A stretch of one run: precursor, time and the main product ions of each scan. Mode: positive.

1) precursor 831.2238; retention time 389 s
{(641.158 9), (625.165 20), (435.104 14), (421.124 6), (420.117 83), (419.109 100), (405.094 22), (391.117 15), (387.083 23), (361.104 8), (309.770 4), (259.059 6), (240.075 31), (230.055 14), (229.047 54), (202.060 15), (191.070 14)}

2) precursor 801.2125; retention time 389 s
{(801.209 8), (633.997 4), (595.157 100), (594.149 9), (567.162 6), (563.130 13), (551.166 28), (535.123 4), (436.113 5), (435.104 11), (389.095 7), (388.092 8), (387.083 9), (230.055 13), (229.047 14)}

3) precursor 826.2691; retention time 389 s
{(511.671 5), (397.128 9), (365.102 51), (363.084 7), (347.093 5), (337.108 14), (333.076 14), (305.081 6), (277.086 5), (207.065 41), (193.050 13), (191.070 100), (175.039 10), (159.044 7)}

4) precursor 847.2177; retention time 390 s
{(641.162 12), (436.113 11), (435.104 26), (247.058 4), (230.055 76), (229.047 100), (191.070 4)}

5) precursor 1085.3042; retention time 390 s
{(1008.546 4), (435.107 8), (260.065 6), (259.058 49), (230.055 69), (229.069 6), (229.047 100)}

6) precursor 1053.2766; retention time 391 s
{(773.622 5), (692.622 4), (641.161 35), (635.823 4), (437.120 23), (436.111 8), (435.105 63), (433.089 6), (403.079 5), (303.077 5), (248.066 4), (230.055 61), (229.047 100), (217.947 4), (207.065 11), (193.890 4)}

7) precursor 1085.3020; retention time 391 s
{(641.159 4), (467.134 5), (436.111 5), (435.105 11), (260.067 6), (259.058 44), (230.055 66), (229.047 100)}

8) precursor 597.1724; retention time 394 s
{(597.172 47), (565.145 10), (391.114 22), (390.107 15), (349.105 5), (331.094 100), (290.091 4)}

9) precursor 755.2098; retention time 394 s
{(755.211 85), (641.648 5), (585.467 6), (548.149 5), (391.114 5), (390.107 100), (388.092 35), (256.038 6), (107.062 6), (93.059 5)}

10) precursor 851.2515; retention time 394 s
{(437.120 18), (231.063 100), (229.047 18), (213.052 4), (203.068 7), (199.036 23)}

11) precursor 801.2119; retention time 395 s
{(801.207 11), (661.370 7), (595.156 100), (594.151 9), (563.132 12), (436.111 10), (435.109 7), (387.085 38), (231.063 17), (230.055 10), (229.048 20), (190.916 7), (100.905 6), (91.952 7)}

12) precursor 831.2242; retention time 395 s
{(831.224 9), (641.162 32), (625.168 9), (581.176 9), (437.121 27), (436.113 5), (435.104 53), (420.119 6), (419.109 20), (391.117 5), (389.099 8), (388.094 7), (373.105 11), (259.058 18), (247.058 7), (230.055 75), (229.069 5), (229.047 100), (229.024 6)}

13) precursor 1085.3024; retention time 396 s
{(436.111 6), (435.104 9), (259.057 18), (247.058 5), (230.055 58), (229.069 7), (229.047 100)}

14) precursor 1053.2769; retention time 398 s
{(641.164 32), (437.120 27), (436.112 11), (435.105 54), (433.089 9), (309.785 4), (230.055 71), (229.047 100)}

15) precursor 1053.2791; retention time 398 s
{(641.162 32), (437.121 25), (436.113 6), (435.105 49), (230.055 70), (229.047 100)}

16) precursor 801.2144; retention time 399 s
{(801.211 5), (643.861 4), (595.155 15), (594.151 5), (564.174 7), (563.164 16), (447.751 4), (437.123 23), (436.111 4), (435.105 19), (422.287 4), (389.097 5), (388.091 5), (312.999 4), (230.055 65), (229.047 100)}

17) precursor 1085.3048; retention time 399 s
{(741.944 4), (642.340 5), (436.112 10), (435.106 6), (260.066 8), (259.057 20), (247.057 5), (230.055 81), (229.047 100)}

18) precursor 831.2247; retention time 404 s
{(641.157 6), (625.162 8), (435.104 25), (421.127 8), (420.118 52), (419.110 100), (418.099 5), (405.094 10), (392.123 5), (391.116 8), (389.097 7), (387.084 14), (267.986 5), (240.076 18), (230.055 12), (229.047 39), (227.030 6), (214.060 5), (202.061 6), (191.070 10), (189.031 5), (172.905 5)}

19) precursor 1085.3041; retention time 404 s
{(641.158 8), (468.869 4), (436.112 6), (435.104 12), (391.115 5), (260.065 38), (259.059 13), (230.055 51), (229.047 100)}

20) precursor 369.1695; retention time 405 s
{(369.168 100), (337.107 55), (324.326 8), (309.819 6), (309.112 54), (305.080 21), (295.097 7), (291.100 5), (277.086 48), (259.061 7), (249.091 34), (243.191 5), (221.096 25), (220.937 6), (193.103 7), (193.050 16), (177.092 4), (161.023 9), (79.055 6)}

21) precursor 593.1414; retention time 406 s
{(593.141 100), (561.116 7), (439.135 6), (434.019 6), (389.098 10), (388.090 35), (387.085 9), (252.846 5), (229.048 10), (228.039 11), (184.889 8)}

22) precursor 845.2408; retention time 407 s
{(609.167 6), (467.131 38), (423.143 13), (403.114 4), (402.107 100), (401.101 7), (387.085 7), (261.074 7), (260.067 8), (259.057 25), (229.047 4)}

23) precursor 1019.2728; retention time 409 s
{(688.356 4), (437.121 8), (436.112 6), (435.105 100), (401.100 9), (400.094 8), (391.113 5), (230.055 63), (229.047 79), (148.815 4)}

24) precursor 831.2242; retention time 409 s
{(730.959 8), (691.309 8), (657.987 8), (641.161 32), (437.120 20), (436.114 8), (435.104 58), (230.054 74), (229.047 100), (141.868 6)}

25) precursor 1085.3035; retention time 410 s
{(1066.598 6), (1058.488 6), (641.161 15), (469.941 5), (436.112 8), (435.106 12), (377.929 5), (309.797 6), (276.157 5), (260.065 61), (230.055 32), (229.047 100)}

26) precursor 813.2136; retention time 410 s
{(607.156 40), (435.419 7), (435.106 9), (420.137 8), (401.099 100), (400.091 100), (399.081 11), (390.108 9), (309.804 9), (309.773 7), (231.062 8), (230.055 10), (229.050 21)}

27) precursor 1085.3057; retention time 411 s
{(1085.303 5), (968.062 5), (714.408 4), (641.162 5), (436.113 7), (435.106 11), (309.794 6), (260.065 53), (259.058 4), (230.055 46), (229.069 6), (229.047 100), (228.039 6)}

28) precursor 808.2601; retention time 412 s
{(379.117 100), (378.109 16), (364.095 4), (347.091 39), (323.092 7), (320.104 19), (319.096 19), (207.065 18), (193.049 8), (175.039 10)}

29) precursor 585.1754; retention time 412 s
{(553.154 5), (521.123 10), (503.182 4), (503.110 11), (477.144 4), (379.117 93), (378.110 44), (377.102 8), (364.093 4), (351.084 5), (347.091 100), (323.091 14), (320.104 22), (319.096 54), (315.064 5), (304.073 7), (287.070 14), (207.065 91), (193.050 51), (175.039 41), (165.055 13), (147.044 21)}

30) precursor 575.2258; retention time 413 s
{(575.223 12), (531.234 5), (369.167 100), (368.158 15), (367.151 10), (325.140 32), (229.048 6), (228.041 5)}

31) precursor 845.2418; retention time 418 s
{(609.171 6), (467.131 51), (423.141 14), (403.113 7), (402.107 100), (401.099 7), (387.083 6), (309.832 5), (309.801 5), (261.074 7), (260.066 10), (259.058 42)}

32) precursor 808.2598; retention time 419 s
{(379.117 100), (378.110 10), (347.091 32), (323.090 5), (320.104 16), (319.096 14), (207.065 18), (193.050 8), (175.039 9)}

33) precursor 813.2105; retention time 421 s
{(607.154 7), (575.131 9), (401.099 100), (400.088 11), (229.048 7), (197.021 28)}

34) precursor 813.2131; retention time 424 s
{(607.153 14), (409.439 5), (401.099 100), (400.091 62), (229.047 10), (197.021 5)}

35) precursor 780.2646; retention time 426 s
{(717.193 11), (699.182 6), (557.178 21), (525.154 100), (524.147 34), (523.138 9), (507.143 8), (497.158 15), (493.129 21), (466.139 6), (465.134 25), (464.126 10), (449.140 6), (437.139 10), (433.105 5), (405.113 7), (309.810 4), (207.065 41), (193.049 21), (175.039 18), (147.044 8)}

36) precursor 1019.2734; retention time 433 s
{(908.697 4), (435.105 100), (401.097 6), (400.092 8), (391.117 5), (230.055 56), (229.047 78)}

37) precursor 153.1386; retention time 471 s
{(153.139 100), (140.976 2), (135.970 4), (118.968 1), (117.960 8), (115.964 1), (112.018 5), (101.012 4), (100.015 2), (98.008 7), (89.002 20), (88.005 1), (79.997 2)}

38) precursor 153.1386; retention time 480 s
{(153.139 100), (140.975 2), (135.970 4), (118.967 1), (117.960 7), (112.018 6), (101.011 4), (100.014 2), (98.008 5), (89.002 19), (88.005 1), (79.997 1)}

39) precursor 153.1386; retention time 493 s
{(153.139 100), (140.975 2), (135.970 3), (118.967 1), (117.960 7), (112.018 4), (101.012 3), (100.015 1), (98.008 5), (89.002 17), (88.005 1), (79.997 1)}

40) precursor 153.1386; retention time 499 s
{(153.139 100), (140.976 2), (135.970 4), (118.968 1), (117.960 8), (112.087 1), (112.018 6), (101.012 3), (100.015 1), (98.008 7), (89.002 20), (88.005 1), (79.997 1)}

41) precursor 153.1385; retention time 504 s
{(153.139 100), (140.976 2), (135.970 3), (118.968 1), (117.960 8), (112.018 6), (101.012 3), (100.014 1), (98.008 6), (89.002 17), (88.005 1), (79.998 1)}

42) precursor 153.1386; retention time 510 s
{(153.139 100), (140.975 2), (135.970 3), (118.967 1), (117.960 6), (112.087 1), (112.018 5), (111.092 1), (101.012 3), (100.014 1), (98.008 6), (89.002 16), (88.005 1), (79.997 1)}

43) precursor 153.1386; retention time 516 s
{(153.139 100), (140.975 2), (135.970 3), (117.960 6), (112.087 1), (112.018 4), (111.092 1), (101.011 3), (100.014 2), (98.008 6), (89.002 13), (88.005 1), (79.997 1)}

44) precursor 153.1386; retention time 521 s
{(153.139 100), (140.975 2), (135.970 3), (118.967 1), (117.960 5), (115.964 1), (112.087 1), (112.018 3), (101.012 3), (100.014 1), (98.008 4), (89.002 15), (88.005 1), (79.997 1)}

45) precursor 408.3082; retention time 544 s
{(406.290 5), (309.808 5), (266.172 26), (250.177 100), (248.161 9), (236.163 6), (221.175 24), (220.167 4), (206.152 18), (192.136 11), (178.120 19), (164.105 11), (150.089 15), (137.081 4), (136.073 12), (122.058 6), (108.042 11), (94.027 33), (81.019 72)}

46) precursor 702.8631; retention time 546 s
{(430.913 6), (362.926 21), (294.940 5), (226.951 100), (158.964 49), (90.977 42)}

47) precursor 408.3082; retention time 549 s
{(406.293 6), (362.303 4), (309.806 5), (266.173 20), (250.177 100), (248.162 7), (236.162 14), (221.175 25), (206.152 15), (192.136 12), (178.120 20), (164.105 15), (150.089 17), (137.081 4), (136.073 13), (122.058 8), (108.042 7), (100.927 4), (94.027 32), (81.019 85)}

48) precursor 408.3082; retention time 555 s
{(266.172 21), (250.178 100), (248.163 8), (236.162 8), (221.175 28), (220.168 4), (206.151 19), (192.136 11), (178.120 24), (164.105 21), (150.089 17), (136.074 15), (122.058 11), (108.042 9), (94.027 40), (81.019 81)}

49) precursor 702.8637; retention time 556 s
{(430.912 5), (362.926 22), (294.939 5), (226.951 100), (158.964 50), (90.977 35)}

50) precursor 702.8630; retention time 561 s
{(430.913 4), (362.926 16), (226.951 100), (158.964 43), (90.977 30)}

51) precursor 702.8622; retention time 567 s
{(430.913 6), (362.926 18), (294.938 5), (226.951 100), (158.964 48), (90.977 35)}

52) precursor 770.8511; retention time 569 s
{(430.913 10), (362.926 20), (226.951 100), (158.964 50), (90.977 39)}

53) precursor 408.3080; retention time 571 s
{(266.215 6), (266.173 15), (257.023 5), (250.178 100), (248.164 6), (245.826 5), (236.163 11), (221.174 30), (220.167 6), (206.151 24), (192.136 17), (178.120 26), (164.105 9), (150.089 15), (136.073 12), (122.058 6), (108.042 5), (94.027 39), (81.019 80), (77.056 5)}

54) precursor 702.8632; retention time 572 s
{(430.913 6), (362.925 18), (294.940 5), (226.951 100), (158.964 51), (90.977 37)}

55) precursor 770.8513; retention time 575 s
{(430.913 10), (362.925 20), (226.951 100), (158.964 44), (90.977 34)}

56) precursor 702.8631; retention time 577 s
{(430.915 5), (362.926 19), (294.938 5), (226.951 100), (158.964 50), (90.977 38)}

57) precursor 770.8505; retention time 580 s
{(430.913 10), (362.926 19), (226.951 100), (158.964 47), (90.977 38)}

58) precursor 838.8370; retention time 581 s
{(430.913 20), (362.926 24), (226.951 100), (158.964 43), (90.977 32)}

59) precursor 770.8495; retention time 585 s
{(430.913 8), (362.926 21), (226.951 100), (158.964 47), (90.977 33)}

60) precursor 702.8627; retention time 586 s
{(430.914 5), (362.926 18), (294.939 4), (226.951 100), (158.964 47), (90.977 35)}

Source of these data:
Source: Stachytarpheta cayennensis
Mass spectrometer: Q Exactive
Preparation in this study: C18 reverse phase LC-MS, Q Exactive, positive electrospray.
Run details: material: plant; latitude and longitude as deposited: 21.64 N, 158.05 W; method: C18 reverse phase, positive mode, Q Exactive; extract: methanol-water (4:1)
Study: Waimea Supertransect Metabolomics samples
